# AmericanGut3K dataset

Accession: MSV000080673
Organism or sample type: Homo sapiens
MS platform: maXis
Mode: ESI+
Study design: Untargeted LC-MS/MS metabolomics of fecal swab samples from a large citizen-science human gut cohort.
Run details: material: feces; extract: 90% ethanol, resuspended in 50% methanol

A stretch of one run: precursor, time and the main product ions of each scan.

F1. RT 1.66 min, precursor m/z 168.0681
strong (>30%): 168.0683
medium (5-30%): 81.0556 84.9562 102.9706 125.9863 126.9491 140.0335 140.0692 143.9662 143.9940 144.9615 144.9794 147.9809 149.0992 150.0873 151.0994 152.0393

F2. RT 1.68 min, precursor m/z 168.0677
strong (>30%): 168.0690
medium (5-30%): 82.9417 84.9606 97.0369 107.0855 109.9536 125.9844 140.0508 140.1013 144.0656 145.0555 152.0208 162.9996
weak (<5%): 120.9547 162.0020

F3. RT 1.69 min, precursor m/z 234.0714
strong (>30%): 86.0581 86.0942 87.0999 109.0726 126.0232 133.0746 143.0654 154.0542 155.0627 159.0766 166.9790 171.0302 172.9824 176.9336 177.0979 187.1362 202.0538 203.0368 218.0863 234.0751

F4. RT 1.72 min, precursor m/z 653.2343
strong (>30%): 233.0688
medium (5-30%): 234.0719 443.1452 444.1482

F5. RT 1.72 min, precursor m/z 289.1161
strong (>30%): 81.0318 100.0778 101.0579 107.0733 156.0376 171.1115 174.0912 175.0030 181.1203 194.0567 205.0012 213.1000 220.7542 223.1154 242.1263 246.1422 249.1156 259.1622 260.1306 271.1081 272.1225 279.0712

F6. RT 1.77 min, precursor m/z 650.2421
strong (>30%): 233.0682 443.1470
medium (5-30%): 150.0563 182.0439 210.0739 234.0692 444.1508 445.1495 650.2452
weak (<5%): 200.0521 329.1354

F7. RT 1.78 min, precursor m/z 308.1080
strong (>30%): 308.1091
medium (5-30%): 198.0984 222.1134 272.1059 279.1750 291.0860
weak (<5%): 87.0804 138.0569 156.0583 180.1176 184.0623 206.0783 217.1116 219.1032 225.1286 233.1413 243.1639 247.1037 273.0637 278.0438 291.1407 299.0357

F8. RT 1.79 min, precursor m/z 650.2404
strong (>30%): 233.0680 443.1472
medium (5-30%): 138.0597 150.0533 168.0662 182.0449 210.0749 228.0846 234.0766 246.0945 427.1364 444.1426 445.1422 446.1411 534.2245 650.2402
weak (<5%): 136.0374 451.1915 632.2287

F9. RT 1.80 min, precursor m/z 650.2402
strong (>30%): 233.0695 443.1458 445.1474
medium (5-30%): 126.0563 138.0603 150.0549 168.0659 170.0813 182.0440 209.0909 210.0738 228.0838 234.0691 251.0948 329.1350 427.1302 444.1476 446.1479 451.1987 650.2471
weak (<5%): 109.0231 171.0839

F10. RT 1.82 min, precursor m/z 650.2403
strong (>30%): 150.0538 182.0437 233.0677 445.1458
medium (5-30%): 126.0585 138.0560 168.0624 170.0796 188.0898 209.0941 210.0771 234.0716 251.1033 329.1351 367.1165 427.1418 443.1448 444.1672 535.2363 632.2299 633.2287 650.2335

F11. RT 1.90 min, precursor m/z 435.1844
strong (>30%): 435.1902
medium (5-30%): 121.0775 136.0729 138.9736 140.9882 179.1025 181.0742 188.0676 188.1082 203.0682 228.0789 248.0749 254.0905 276.0998 301.0748 345.1396 346.1402 347.1252 359.1794 397.1124 420.2243 433.2088

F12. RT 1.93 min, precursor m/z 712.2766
strong (>30%): 138.0537 168.0644 419.1658
medium (5-30%): 124.0387 126.0532 186.0772 192.0410 209.0974 277.1167 333.1024 407.1672 412.2086 420.1628 421.1489 421.1910 437.1798 457.0638 473.1445 538.0406 694.2608 695.2760 712.2696

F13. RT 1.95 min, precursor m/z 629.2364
strong (>30%): 138.0541 150.0555 170.0803 188.0901 445.1462
medium (5-30%): 121.9387 126.0555 128.0698 151.0624 168.0665 182.0451 189.0928 200.0572 210.0719 349.1047 423.1552 427.1393 446.1489 526.7040 608.2285 626.2424 627.3724

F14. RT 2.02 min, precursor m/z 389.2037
strong (>30%): 389.2044
medium (5-30%): 86.0956 87.0970 157.0336 171.0794 173.0903 177.0950 178.1218 237.0025 246.1656 254.0041 257.1464 267.9379 278.1357 299.1683 316.1124 323.1415 347.1687 387.1413 387.1703 387.1999 387.2302

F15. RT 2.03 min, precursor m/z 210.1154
strong (>30%): 168.0680 183.0912 196.0630
medium (5-30%): 182.0843
weak (<5%): 181.0757

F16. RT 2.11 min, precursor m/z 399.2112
strong (>30%): 399.2141
medium (5-30%): 133.9655 150.0364 176.1279 178.0590 194.0778 194.0920 197.0891 205.0283 209.1301 221.1289 226.0892 233.0762 245.1369 271.1027 274.0827 281.1478 318.1656 362.1421 384.1856 385.1679 397.1983

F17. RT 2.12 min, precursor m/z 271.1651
strong (>30%): 271.1638
medium (5-30%): 122.0768 136.0737 148.0648 166.0475 171.1115 216.0478 254.1576
weak (<5%): 111.1229 120.0062 139.0714 184.0334 195.0429 208.1318 214.1458 224.1351 235.0620 242.0982 251.1287 253.0970 254.0844 264.1247

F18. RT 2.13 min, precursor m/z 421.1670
strong (>30%): 421.1677
medium (5-30%): 106.0795 159.0964 174.0934 175.0719 201.0932 208.1129 212.1107 219.0711 251.1657 302.1129 311.0923 317.1650 323.1584 344.0930 344.1361 401.2142 402.1397 403.1522 404.1857 405.1811 419.1692

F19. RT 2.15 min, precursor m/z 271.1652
strong (>30%): 271.1637
medium (5-30%): 171.1114
weak (<5%): 77.0348 107.0541 107.0802 112.1098 114.0671 120.0586 135.0803 167.0868 169.1003 173.0832 175.1145 184.0784 185.0741 200.0714 225.1001 243.1414 245.0913 252.0724 253.1254 269.1388

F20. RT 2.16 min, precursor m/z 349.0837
strong (>30%): 349.0825
medium (5-30%): 177.0423 221.0714 291.0743 305.0920 309.0834
weak (<5%): 115.0066 165.0642 178.0503 188.0755 203.0582 207.0589 233.0693 235.1004 245.1408 251.0798 265.0925 287.1053 292.0810 303.1371 347.1206 347.1930

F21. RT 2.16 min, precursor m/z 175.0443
strong (>30%): 175.0436
medium (5-30%): 146.0411 155.0470
weak (<5%): 97.9924 105.0356 107.0178 117.0382 126.0445 133.0164 133.0328 146.9993 158.9990 159.0709 161.0456 169.0045 169.0433 170.0478

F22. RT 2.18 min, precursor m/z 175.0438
strong (>30%): 146.0420 155.0453 175.0442
medium (5-30%): 122.0303 126.0428 128.0447 133.0345 135.1040 137.0449
weak (<5%): 99.0755 117.0393 146.0102 151.0211 151.0708 155.1343 169.0378

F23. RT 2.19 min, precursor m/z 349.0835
strong (>30%): 349.0820
medium (5-30%): 133.0166 146.0199 155.0912 159.0370 166.0861 171.1496 177.0470 183.0947 185.0803 186.0925 195.1007 219.0518 233.1010 272.0977 275.1280 291.0734 307.1755 331.1230 347.1191 347.1729 347.1950

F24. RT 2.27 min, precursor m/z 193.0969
strong (>30%): 125.0694 193.1004
medium (5-30%): 99.0420 120.0823 126.0757 132.0928 133.0640 135.0389 141.0359 147.0767 151.0000 171.9864 175.0819 177.0641 178.9832

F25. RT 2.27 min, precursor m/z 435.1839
strong (>30%): 435.1848
medium (5-30%): 128.0698 161.0618 168.0920 170.0826 174.0202 174.0527 195.0743 223.0653 240.1658 273.1137 289.1493 301.1534 310.1478 319.1263 322.1426 333.1133 347.1161 351.1379 416.1385 422.0237 433.1663

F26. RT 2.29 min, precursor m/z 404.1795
strong (>30%): 386.1680 404.1782
medium (5-30%): 137.0940 152.0728 166.0844 171.0310 193.1064 204.0780 208.1057 218.0633 227.1738 229.0771 250.1215 269.0841 279.0772 283.1747 285.1405 291.1265 301.1517 309.1245 387.1757 402.2176

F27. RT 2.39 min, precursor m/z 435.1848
strong (>30%): 435.1870
medium (5-30%): 82.9316 86.1018 120.0800 142.0444 163.0422 172.0743 187.1027 195.0733 215.1427 223.0665 231.1200 263.1374 269.0886 279.1370 361.1420 372.1729 398.0696 416.1365 416.2296 433.2026 433.2386

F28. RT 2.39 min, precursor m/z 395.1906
strong (>30%): 393.1087
medium (5-30%): 116.0688 151.0350 155.0739 159.0313 207.0522 221.0687 244.0968 251.0761 256.1960 277.1009 309.7964 327.0901 335.0979 349.1165 352.0998 373.2128 375.1931 376.1739 393.0601 393.1944 393.2254

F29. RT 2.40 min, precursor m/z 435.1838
strong (>30%): 435.1858
medium (5-30%): 223.0676 229.1026 253.0943 271.1060 273.1400 279.1313 297.2153 361.1508 379.1908 406.6752 415.1442 416.2244 433.2111
weak (<5%): 110.0685 213.1127 258.1469 280.1540 289.1919 349.1056 376.1886 401.0883

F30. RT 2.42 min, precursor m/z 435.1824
strong (>30%): 435.1853
medium (5-30%): 84.0468 136.0752 148.0718 187.0881 188.1484 194.1166 202.1041 208.0924 217.1240 219.0953 229.0924 244.1029 250.1036 299.1076 303.1376 306.1299 332.1113 345.1563 361.1629 415.1117 433.1747

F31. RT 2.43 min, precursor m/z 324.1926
strong (>30%): 306.1808 324.1912
medium (5-30%): 124.0841 125.0201 147.0951 161.1050 162.1102 165.0663 179.1231 180.1005 181.0970 182.0485 182.1127 184.0932 207.1131 208.0257 235.0949 255.1459 258.0873 275.0949 304.1164 307.1790

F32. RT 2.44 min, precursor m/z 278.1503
strong (>30%): 233.1649 260.1408 278.1505
medium (5-30%): 84.0793 106.0635 120.0852 146.0942 155.0662 160.0840 171.0553 184.0752 199.0455 201.0310 206.0802 208.0775 212.0746 229.1352 237.0223 250.0542 251.0845 266.0903 276.1331

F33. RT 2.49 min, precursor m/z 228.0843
strong (>30%): 181.0758 199.0865
medium (5-30%): 154.0649 182.0782 200.0890 209.0703 228.0833

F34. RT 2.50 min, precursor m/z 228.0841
strong (>30%): 181.0754 199.0867
medium (5-30%): 154.0657 182.0791 200.0886 209.0714 228.0843

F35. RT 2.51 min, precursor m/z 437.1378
strong (>30%): 437.1357
medium (5-30%): 379.1298
weak (<5%): 145.0167 177.0465 189.0435 207.0564 221.0717 225.0703 247.0818 251.0822 255.1169 265.0918 277.0983 291.1094 321.1193 335.0992 335.1375 417.1226 417.1536 434.1977 435.1755 435.2884

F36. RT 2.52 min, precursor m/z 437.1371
strong (>30%): 437.1359
medium (5-30%): 379.1277
weak (<5%): 93.0734 93.9337 145.0195 159.0319 179.0396 207.0593 221.0723 233.0723 239.0762 251.0832 251.1093 277.0215 277.1034 291.1154 292.1123 335.1020 335.1366 345.1414 434.2043 435.2166

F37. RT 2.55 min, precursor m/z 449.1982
strong (>30%): 449.2019
medium (5-30%): 129.0269 167.0826 188.0493 213.0746 215.1404 255.1374 284.0814 299.1015 305.1046 342.6660 353.1321 361.1592 387.2308 429.1234 429.1788 429.2179 432.1758 434.2152 446.2269 447.2024 447.2281

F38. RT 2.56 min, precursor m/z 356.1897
strong (>30%): 279.1128 354.1526 356.1883
medium (5-30%): 103.0396 121.0255 141.1082 150.0537 163.0864 165.0708 219.0651 222.0791 225.0895 252.1191 275.1292 280.1158 282.1281 292.1422 297.1377 310.1432 310.1631 321.1534 337.1414

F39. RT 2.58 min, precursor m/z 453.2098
strong (>30%): 451.2128 453.2120
medium (5-30%): 144.0805 225.1067 229.1041 238.1220 249.0997 251.1000 279.0775 291.1484 297.1457 305.1619 311.1145 311.1620 320.1178 338.1674 340.1545 363.1697 422.1818 438.1871
weak (<5%): 111.0536 218.0501

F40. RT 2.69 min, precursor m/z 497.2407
strong (>30%): 495.2412
medium (5-30%): 437.2350 497.2389

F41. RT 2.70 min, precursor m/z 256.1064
strong (>30%): 256.1052
medium (5-30%): 93.0556 116.0704 121.0418 148.0610 149.0956 155.0529 156.0394 156.0667 161.0652 168.0428 176.0685 181.0706 183.0812 189.1310 194.1136 195.1002 196.0905 205.0901 211.0896 227.1078 240.1581

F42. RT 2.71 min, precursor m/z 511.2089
strong (>30%): 511.2095
medium (5-30%): 265.1060 303.1439 467.2138 491.2551 509.2147
weak (<5%): 93.0716 110.0973 150.0972 163.0338 190.0671 267.1320 282.1078 308.0824 356.1481 371.1341 409.1705 451.1985 451.2433 453.1957 508.1744 508.2121

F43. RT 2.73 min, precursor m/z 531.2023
strong (>30%): 473.1955 531.2013
medium (5-30%): 474.2015
weak (<5%): 103.0375 129.0471 215.1044 229.1513 267.1591 271.1069 297.1356 317.1569 511.1942 528.2045 529.1910 529.2389

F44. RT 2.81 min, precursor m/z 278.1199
strong (>30%): 278.1187
medium (5-30%): 85.0693 96.0815 139.0534 146.0396 153.0676 157.0115 161.0663 164.0791 174.0731 177.0572 181.0494 183.0797 196.0567 196.0827 203.0775 205.0866 207.0514 223.0918 225.0908 227.1050 251.0817

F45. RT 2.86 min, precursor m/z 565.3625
strong (>30%): 89.0592 133.0853 547.3329 565.3622
medium (5-30%): 177.1118 221.1369 548.3362 549.3392

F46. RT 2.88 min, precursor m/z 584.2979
strong (>30%): 525.2862 584.2969
medium (5-30%): 526.2864
weak (<5%): 527.2911

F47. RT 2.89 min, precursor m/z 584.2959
strong (>30%): 525.2869 584.2966
medium (5-30%): 526.2904
weak (<5%): 527.2956 564.3240

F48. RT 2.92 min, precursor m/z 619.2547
strong (>30%): 393.9731 540.0062 619.2537
medium (5-30%): 243.9406 245.9373 246.9225 247.9317 269.9368 274.9317 285.9525 287.9521 289.9434 331.9533 351.9590 413.9789 415.9731 455.9894 475.9943 477.9887 558.0170 561.2499 616.3500

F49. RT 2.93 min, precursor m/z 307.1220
strong (>30%): 146.0435 159.0518 168.0539 181.0627 203.0776 284.1127 307.1225
medium (5-30%): 89.0580 148.0556 163.8969 177.0583 188.1059 190.0437 190.0668 195.0536 196.0877 212.0500 213.0673 220.0625 269.1143 273.1323 299.0856

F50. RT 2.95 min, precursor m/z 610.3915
strong (>30%): 89.0592 133.0852 591.3585 608.3846
medium (5-30%): 177.1116 592.3642 610.3936
weak (<5%): 221.1378

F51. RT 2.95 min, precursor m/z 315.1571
strong (>30%): 315.1574
medium (5-30%): 117.0907 128.0643 133.0891 143.0767 154.9318 177.1055 200.0969 207.0529 221.1400 222.0190 227.1023 228.1069 251.0785 260.1204 271.1309 272.1055 277.0938 281.0922 285.0691 295.0478 307.1713

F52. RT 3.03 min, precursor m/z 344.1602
strong (>30%): 203.0737 344.1584
medium (5-30%): 89.0582 133.0337 133.0850 147.0678 163.0298 168.0521 181.0645 182.0831 225.0910 227.0581 233.0606 253.0669 265.0919 280.0690 307.0721 325.0903 325.6897 336.1795 342.1400 342.2333

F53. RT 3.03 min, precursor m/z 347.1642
strong (>30%): 347.1643
medium (5-30%): 89.0595 147.0439 151.0717 152.0614 156.0540 166.0873 168.0578 179.0290 187.1198 189.0887 197.0849 204.1971 225.0839 225.1073 272.0403 274.1043 284.0648 303.1651 328.2448 345.1023 345.1742

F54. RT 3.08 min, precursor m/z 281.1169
strong (>30%): 281.1177
medium (5-30%): 86.0947 107.0462 133.0671 143.0904 145.0653 161.0600 162.0672 187.0756 235.1084 239.1087 263.1137
weak (<5%): 117.0680 156.0730 169.0977 177.0066 181.0971 195.0521 206.0835 244.0999 263.0858 271.0716

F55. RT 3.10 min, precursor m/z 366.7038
strong (>30%): 89.0588 103.0379 144.0765 147.0640 188.1047 227.1060 247.0994 254.1428
medium (5-30%): 120.0794 129.0558 145.0205 155.0458 217.1018 237.1318 237.7788 249.1607 257.1145 271.1539 294.1641 302.1257 324.1304 365.1809

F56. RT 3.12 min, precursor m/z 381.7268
strong (>30%): 89.0596 133.0852 177.1106 210.1173 362.7320 373.2127
medium (5-30%): 80.0531 102.0676 134.0943 144.0770 166.0906 188.1048 207.0580 232.1295 250.1114 251.0821 254.1427 265.1678 362.2242 373.7185 374.2153 380.2085

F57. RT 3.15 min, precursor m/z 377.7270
strong (>30%): 87.0426 89.0587 133.0849 177.1104 376.1700
medium (5-30%): 103.0380 124.0762 155.1007 173.0751 179.1237 183.0801 185.1633 217.0863 221.1429 235.1563 261.1732 265.1707 296.1239 344.1166 347.1661 362.2228 362.7251

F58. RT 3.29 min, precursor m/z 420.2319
strong (>30%): 103.0395 124.0823 133.0866 168.1014 194.1049 295.1653 418.2304
medium (5-30%): 87.0430 89.0584 102.0670 103.0752 145.1036 147.0688 155.0911 166.0893 177.1103 182.0804 216.0975 249.1631 280.1794 386.2056 403.2792

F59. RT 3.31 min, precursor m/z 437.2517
strong (>30%): 89.0600 103.0365 133.0868 177.1111
medium (5-30%): 87.0425 90.0607 124.0796 151.0671 155.1023 168.1050 173.0808 199.1305 221.1428 228.1297 239.1190 243.1511 250.1413 259.1551 276.1107 361.2066 435.2353 437.2522

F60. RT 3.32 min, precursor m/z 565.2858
strong (>30%): 565.2842
medium (5-30%): 507.2755
weak (<5%): 102.0685 179.1072 181.0490 205.0942 212.0751 229.0156 266.1737 299.1155 307.1469 353.1711 354.1747 424.0352 492.1811 508.2859 519.1813 550.2391 562.2570 562.3403 563.2736 563.3447

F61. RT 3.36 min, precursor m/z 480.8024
strong (>30%): 89.0587 133.0852 177.1114 199.1266 221.1396 479.2434
medium (5-30%): 87.0426 90.0648 102.0685 124.0785 134.0899 144.0734 155.0970 166.0903 232.1392 239.1446 243.1517 265.1654 309.1927 472.2879 472.7892 480.8023

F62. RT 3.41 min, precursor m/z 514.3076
strong (>30%): 89.0585 133.0867 177.1111 494.2927 503.8181 505.2938
medium (5-30%): 87.0446 134.0910 166.0896 188.1018 210.1140 221.1400 232.1260 265.1700 494.8045 495.3086 502.8209 503.3198 505.7983 506.2997 511.8229 514.3005

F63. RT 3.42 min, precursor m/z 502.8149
strong (>30%): 89.0587 133.0867 177.1120
medium (5-30%): 80.0539 87.0419 102.0678 103.0396 124.0800 134.0851 144.0790 166.0905 188.1041 199.1255 221.1404 243.1518 265.1602 415.2551 494.3007 494.7967 500.2129 501.2342 502.8197
